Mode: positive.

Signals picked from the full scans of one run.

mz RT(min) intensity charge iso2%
625.392 6.97 6.4e3 1 -
431.254 6.98 1.4e4 1 -
125.084 6.98 8.1e3 - -
413.268 6.98 6.0e3 - -
788.607 6.98 5.8e3 - -
191.616 6.99 1.7e4 - -
180.110 6.99 9.3e3 2 -
404.192 6.99 7.2e3 - -
211.204 6.99 7.0e3 - -
333.668 6.99 6.9e3 2 -
234.040 6.99 5.4e3 - -
156.044 6.99 5.3e3 - -
171.103 6.99 2.3e4 2 -
448.289 6.99 1.4e4 - -
322.228 6.99 9.8e3 2 -
650.361 6.99 6.5e3 1 -
308.188 6.99 5.0e3 - -
804.546 7.00 1.3e4 1 -
727.565 7.00 8.8e3 1 -
867.538 7.00 8.5e3 1 -
325.233 7.00 8.0e3 - -
403.773 7.00 7.0e3 1 -
403.230 7.00 6.8e3 - -
768.583 7.00 5.3e3 - -
809.580 7.00 1.1e4 - -
572.367 7.00 1.0e4 1 -
822.515 7.00 8.9e3 - -
778.537 7.00 6.8e3 - -
412.771 7.00 6.7e3 - -
583.265 7.00 6.3e3 - -
588.258 7.00 6.2e3 - -
338.337 7.01 6.6e3 - -
550.386 7.02 1.7e4 1 -
566.276 7.02 1.7e4 1 -
518.253 7.02 1.5e4 1 -
940.530 7.02 8.0e3 1 -
807.564 7.02 7.1e3 - -
529.256 7.02 7.0e3 2 -
512.283 7.02 6.0e3 2 -
302.613 7.02 5.0e3 - -
963.640 7.02 4.2e4 1 13
310.309 7.02 4.1e4 - -
538.246 7.02 2.7e4 1 42
504.533 7.02 2.5e4 - -
269.643 7.02 2.4e4 - -
464.532 7.02 2.0e4 - -
483.949 7.02 1.9e4 - -
273.163 7.02 1.6e4 - -
493.810 7.02 9.5e3 2 -
520.773 7.02 6.8e3 - -
252.653 7.02 6.8e3 - -
760.927 7.02 6.8e3 1 -
271.984 7.02 6.0e3 - -
432.785 7.03 1.9e4 2 -
985.608 7.03 1.3e4 1 30
500.244 7.03 1.1e4 - -
424.774 7.03 9.3e3 - -
290.140 7.03 8.9e3 - -
788.618 7.03 8.1e3 - -
459.217 7.03 6.7e3 - -
311.256 7.03 1.4e4 - -
329.267 7.03 5.5e3 - -
370.364 7.03 5.4e3 - -
531.308 7.04 1.5e4 2 -
781.953 7.04 6.8e3 2 -
274.171 7.04 6.4e3 2 -
514.332 7.04 2.5e4 2 -
445.794 7.04 1.0e4 2 -
533.309 7.04 7.8e3 2 -
468.437 7.04 6.5e3 1 -
184.072 7.05 2.1e4 - -
541.293 7.05 1.1e4 2 -
794.986 7.05 7.4e3 2 -
500.802 7.05 6.7e3 - -
627.470 7.05 3.7e4 - -
526.178 7.05 3.1e4 - -
282.673 7.05 2.8e4 2 -
805.024 7.05 1.8e4 2 -
530.377 7.05 1.6e4 - -
528.913 7.05 1.4e4 - -
273.670 7.05 1.3e4 1 -
491.793 7.05 1.0e4 2 -
527.484 7.05 9.5e3 - -
291.645 7.05 7.9e3 - -
805.536 7.06 1.7e4 - -
535.357 7.06 1.6e4 2 -
294.185 7.06 1.3e4 2 -
554.336 7.06 1.1e4 2 -
808.024 7.06 9.0e3 1 -
552.832 7.06 8.0e3 1 96
553.325 7.06 7.5e3 2 -
272.656 7.06 5.9e3 - -
839.524 7.06 5.2e3 2 -
290.664 7.06 3.6e4 2 -
546.776 7.06 2.9e4 - -
646.275 7.06 1.9e4 1 23
592.346 7.06 1.2e4 1 -
626.302 7.06 9.4e3 1 -
808.035 7.06 7.9e3 1 -
546.897 7.06 6.6e3 - -
375.216 7.06 5.6e3 3 -
625.312 7.07 1.5e4 - -
614.334 7.07 8.4e3 1 -
303.191 7.07 8.1e3 2 -
549.359 7.07 6.9e3 - -
631.328 7.07 2.5e4 1 -
323.638 7.07 1.4e4 2 -
315.648 7.07 6.0e3 2 -
630.300 7.07 5.0e3 - -
735.414 7.08 7.0e3 1 -
724.523 7.10 5.3e3 - -
405.260 7.10 1.5e4 1 -
234.040 7.10 5.8e3 - -
371.769 7.10 5.5e3 2 -
125.085 7.11 6.9e3 - -
134.116 7.11 5.1e3 - -
445.794 7.12 1.5e4 2 -
598.371 7.13 3.0e4 1 -
530.321 7.13 2.6e4 1 -
367.318 7.13 1.1e4 1 -
490.328 7.13 1.1e4 - -
273.646 7.13 8.1e3 - -
221.117 7.14 1.6e4 - -
437.780 7.14 6.9e3 - -
131.000 7.14 6.3e3 - -
351.248 7.14 3.8e4 1 -
488.357 7.14 2.1e4 - -
430.210 7.14 1.3e4 - -
367.211 7.14 1.0e4 1 -
385.251 7.14 9.8e3 2 -
204.625 7.14 9.1e3 2 -
295.174 7.14 6.5e3 2 -
497.169 7.14 6.2e3 - -
290.652 7.14 5.3e3 - -
634.335 7.14 5.3e3 1 -
535.394 7.14 5.2e3 2 -
397.242 7.15 1.6e4 1 27
255.232 7.15 1.3e4 1 -
550.625 7.15 1.3e4 - -
458.799 7.15 1.1e4 2 -
334.204 7.15 1.1e4 1 -
193.115 7.15 9.8e3 2 -
293.178 7.15 9.4e3 - -
340.254 7.15 7.9e3 2 -
185.113 7.15 7.1e3 - -
513.145 7.15 6.6e3 - -
746.593 7.15 6.5e3 - -
475.280 7.15 6.4e3 - -
481.197 7.15 6.2e3 1 -
497.174 7.15 5.6e3 - -
176.122 7.15 7.3e3 2 -
627.534 7.15 5.8e3 - -
563.897 7.15 5.0e3 2 -
294.670 7.16 2.0e4 2 -
422.273 7.16 6.6e3 - -
450.314 7.16 5.7e3 - -
229.140 7.16 5.1e3 - -
339.289 7.16 6.9e3 - -
530.340 7.17 1.8e4 1 -
428.330 7.17 5.3e3 - -
421.270 7.17 3.1e4 - -
507.269 7.17 2.0e4 - -
99.511 7.17 8.7e3 - -
428.336 7.17 5.7e3 1 -
217.104 7.17 5.7e3 - -
215.092 7.17 5.4e3 - -
125.082 7.18 8.1e3 - -
341.177 7.19 4.1e4 1 -
359.149 7.19 1.4e4 1 -
416.773 7.19 1.3e4 2 -
325.200 7.19 8.4e3 1 27
347.194 7.19 5.9e3 - -
357.141 7.19 5.3e3 - -
285.221 7.20 2.2e4 1 -
567.270 7.20 7.1e3 - -
510.293 7.20 3.3e4 1 -
524.246 7.20 1.5e4 - -
267.210 7.20 7.4e3 - -
388.392 7.20 6.4e3 1 -
523.247 7.21 8.8e3 - -
504.779 7.21 5.6e3 1 -
300.289 7.21 9.9e3 - -
534.303 7.21 9.7e3 - -
625.390 7.21 8.6e3 - -
254.154 7.21 5.9e3 - -
477.314 7.22 2.9e4 2 -
484.249 7.22 1.9e4 - -
429.781 7.22 1.9e4 2 -
253.649 7.22 1.9e4 - -
423.285 7.22 1.6e4 1 -
735.415 7.22 1.4e4 1 -
244.651 7.22 1.1e4 - -
502.260 7.22 1.1e4 1 -
300.285 7.22 1.0e4 - -
926.549 7.22 1.0e4 1 -
463.262 7.22 9.6e3 - -
736.937 7.22 7.9e3 2 -
427.254 7.22 7.7e3 - -
425.304 7.22 6.7e3 - -
513.263 7.22 6.1e3 2 -
717.964 7.22 5.4e3 2 -
522.247 7.22 3.8e4 1 -
469.111 7.22 3.7e4 - -
466.942 7.22 3.7e4 - -
450.330 7.22 2.2e4 1 -
470.543 7.22 2.1e4 - -
953.623 7.22 1.8e4 1 35
471.917 7.22 1.7e4 - -
716.592 7.22 1.6e4 1 -
975.610 7.22 1.6e4 1 22
468.105 7.22 1.5e4 - -
478.325 7.22 1.4e4 - -
245.224 7.22 1.1e4 - -
282.140 7.22 9.4e3 - -
744.582 7.22 8.8e3 - -
812.612 7.22 5.1e3 - -
392.291 7.23 3.7e4 1 -
987.568 7.23 1.3e4 1 59
265.166 7.23 1.3e4 2 -
706.585 7.23 6.5e3 - -
261.643 7.24 1.0e4 - -
732.552 7.24 7.6e3 - -
338.276 7.24 7.0e3 - -
479.242 7.24 4.9e3 - -
441.786 7.24 7.3e3 - -
463.251 7.25 9.2e3 - -
441.777 7.25 6.8e3 - -
379.283 7.25 2.5e4 1 -
401.262 7.25 1.0e4 - -
209.118 7.25 7.2e3 2 -
496.340 7.26 6.9e3 - -
299.256 7.26 6.6e3 - -
828.547 7.27 1.7e4 1 -
485.113 7.27 9.8e3 - -
798.538 7.27 8.4e3 - -
282.281 7.27 5.6e3 - -
804.549 7.27 3.2e4 1 -
778.534 7.27 1.8e4 1 -
867.540 7.27 1.3e4 1 -
794.598 7.27 6.2e3 1 -
445.121 7.27 6.2e3 1 -
802.523 7.27 6.1e3 1 -
831.569 7.27 5.6e3 - -
741.532 7.27 5.6e3 - -
768.578 7.28 9.9e3 - -
752.525 7.28 7.9e3 1 -
385.162 7.28 6.9e3 - -
104.105 7.28 6.1e3 - -
754.540 7.28 5.9e3 - -
794.589 7.28 5.1e3 1 -
341.303 7.28 3.0e4 1 -
301.199 7.28 2.2e4 1 -
243.210 7.28 1.8e4 - -
564.263 7.28 1.5e4 - -
385.168 7.28 7.7e3 1 -
123.115 7.28 6.9e3 - -
560.368 7.28 5.6e3 - -
323.194 7.29 1.1e4 1 -
333.148 7.29 7.6e3 1 -
354.290 7.29 6.0e3 - -
422.274 7.29 5.9e3 - -
109.100 7.29 5.6e3 - -
142.977 7.29 5.4e3 - -
223.167 7.29 5.4e3 - -
538.384 7.29 6.2e3 - -
340.394 7.30 5.0e3 - -
465.233 7.30 5.0e3 - -
751.410 7.30 8.5e3 - -
509.303 7.30 6.9e3 - -
427.303 7.30 5.7e3 - -
429.780 7.31 1.6e4 2 -
570.273 7.31 5.1e3 - -
514.327 7.31 4.0e4 1 -
492.568 7.31 1.3e4 - -
671.454 7.31 1.2e4 1 -
577.413 7.32 1.7e4 1 -
265.250 7.32 1.1e4 - -
459.772 7.32 9.2e3 2 -
417.238 7.32 8.9e3 - -
442.787 7.32 8.7e3 - -
281.243 7.32 8.3e3 - -
189.130 7.32 1.8e4 2 -
206.105 7.32 1.6e4 - -
366.769 7.32 1.3e4 2 -
393.230 7.32 1.3e4 1 -
383.244 7.32 1.0e4 - -
175.147 7.32 5.5e3 - -
384.383 7.32 5.2e3 - -
319.192 7.33 2.8e4 1 -
551.399 7.33 2.1e4 2 -
423.259 7.33 1.9e4 1 -
456.225 7.33 1.4e4 1 -
411.203 7.33 1.2e4 1 -
548.404 7.33 1.0e4 2 -
576.910 7.33 8.8e3 - -
207.104 7.33 7.1e3 2 -
234.037 7.33 6.7e3 - -
161.131 7.33 5.4e3 - -
360.222 7.33 5.1e3 - -
399.263 7.33 7.1e3 - -
405.298 7.34 3.6e4 1 -
449.290 7.34 1.9e4 - -
539.158 7.34 7.1e3 - -
427.286 7.35 2.3e4 1 -
708.490 7.36 1.0e4 - -
326.304 7.36 1.0e4 1 -
234.040 7.36 7.1e3 - -
428.330 7.37 5.8e3 - -
299.258 7.38 1.0e4 - -
149.081 7.38 5.2e3 - -
184.984 7.38 7.8e3 - -
142.977 7.38 5.8e3 - -
225.911 7.38 5.4e3 - -
229.139 7.38 5.3e3 - -
522.357 7.38 5.2e3 - -
143.957 7.39 6.6e3 - -
428.336 7.39 6.3e3 - -
282.635 7.39 5.6e3 - -
751.395 7.40 9.3e3 1 17
552.328 7.40 8.5e3 - -
546.482 7.40 5.0e3 - -
496.337 7.40 1.2e4 1 -
752.538 7.40 6.7e3 - -
371.767 7.40 5.3e3 - -
546.488 7.41 5.4e3 - -
730.529 7.41 7.6e3 - -
261.127 7.41 4.9e3 - -
492.567 7.42 2.1e4 - -
530.297 7.42 6.0e3 1 -
320.331 7.42 5.7e3 1 -
538.387 7.42 1.9e4 1 -
308.189 7.42 1.5e4 - -
536.308 7.42 8.2e3 - -
333.237 7.42 6.8e3 1 -
369.184 7.43 1.3e4 1 -
326.161 7.43 1.0e4 - -
560.369 7.44 9.9e3 1 -
441.199 7.44 5.1e3 1 -
752.526 7.45 9.5e3 - -
435.179 7.45 8.7e3 1 -
383.167 7.45 8.5e3 1 -
798.541 7.45 7.9e3 - -
540.340 7.45 6.9e3 1 -
389.183 7.45 6.1e3 - -
518.360 7.46 3.6e4 1 8
351.218 7.46 1.9e4 1 -
850.556 7.46 6.3e3 1 -
259.166 7.46 5.7e3 - -
115.053 7.46 5.1e3 - -
273.183 7.46 4.9e3 - -
293.225 7.46 1.4e4 1 -
329.573 7.46 1.3e4 - -
766.566 7.46 9.9e3 - -
229.142 7.46 5.1e3 - -
247.167 7.47 5.0e3 - -
502.325 7.48 1.1e4 1 -
744.578 7.48 1.0e4 - -
378.296 7.49 5.3e3 - -
251.237 7.49 5.0e3 - -
343.286 7.49 2.2e4 1 -
325.272 7.49 9.2e3 - -
679.417 7.49 5.9e3 - -
251.233 7.49 5.3e3 - -
125.083 7.50 9.4e3 - -
310.310 7.51 9.6e3 - -
280.095 7.51 9.4e3 - -
151.030 7.51 8.9e3 - -
77.037 7.51 6.6e3 - -
256.263 7.51 2.0e4 1 -
760.863 7.51 8.7e3 - -
215.092 7.51 5.7e3 - -
309.240 7.52 1.1e4 - -
403.277 7.52 5.3e3 - -
381.299 7.52 8.9e3 - -
299.193 7.52 8.7e3 - -
834.601 7.52 8.5e3 - -
403.284 7.52 5.5e3 - -
255.232 7.53 2.5e4 - -
334.206 7.53 1.6e4 - -
318.226 7.53 1.5e4 - -
149.132 7.53 7.5e3 - -
605.548 7.53 6.7e3 - -
352.177 7.54 4.0e4 1 39
293.178 7.54 1.5e4 1 -
371.263 7.54 9.2e3 - -
851.561 7.54 6.4e3 1 -
350.176 7.54 6.0e3 - -
723.497 7.54 5.9e3 - -
319.229 7.54 5.9e3 - -
714.743 7.56 3.7e4 1 -
368.197 7.56 3.3e4 2 -
473.411 7.56 3.2e4 - -
159.076 7.56 2.8e4 - -
735.670 7.56 2.5e4 - -
377.185 7.56 2.1e4 2 -
325.139 7.56 1.5e4 1 -
753.356 7.56 1.1e4 1 -
378.185 7.56 1.0e4 2 -
360.213 7.56 8.4e3 - -
360.708 7.56 5.1e3 - -
